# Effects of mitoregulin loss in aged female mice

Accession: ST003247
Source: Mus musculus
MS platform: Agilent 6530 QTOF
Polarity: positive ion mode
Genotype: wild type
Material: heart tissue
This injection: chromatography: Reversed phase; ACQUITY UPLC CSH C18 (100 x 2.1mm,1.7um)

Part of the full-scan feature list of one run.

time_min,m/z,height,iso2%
1.55,458.229,3.6e3,-
1.56,396.311,2.2e4,-
1.56,339.153,2.9e3,-
1.56,486.329,1.8e3,-
1.58,574.370,1.9e3,-
1.59,441.290,3.6e3,-
1.59,210.088,1.6e3,-
1.60,266.151,9.7e3,-
1.60,313.083,3.9e3,-
1.60,344.227,3.7e3,-
1.60,590.381,3.2e3,-
1.60,440.329,1.8e3,-
1.60,323.473,1.7e3,-
1.61,588.045,6.8e3,-
1.61,713.921,2.4e3,-
1.62,712.416,1.9e4,-
1.62,441.537,2.9e3,-
1.63,456.290,5.5e3,-
1.63,803.997,4.6e3,-
1.63,727.437,2.0e3,-
1.65,589.377,4.7e3,-
1.65,592.717,3.6e3,-
1.65,484.987,1.8e3,-
1.65,300.324,1.6e3,-
1.66,607.369,4.7e3,-
1.66,385.202,2.4e3,-
1.66,548.373,2.1e3,-
1.66,573.370,2.0e3,-
1.66,473.281,1.9e3,-
1.67,536.669,4.4e3,-
1.68,251.128,3.6e3,-
1.68,589.047,1.9e3,-
1.68,407.183,1.7e3,-
1.69,1279.778,2.3e4,32
1.69,503.114,3.8e3,-
1.69,593.051,3.6e3,-
1.69,378.298,2.4e3,-
1.69,196.127,1.9e3,-
1.69,381.207,1.9e3,-
1.71,414.228,1.3e4,-
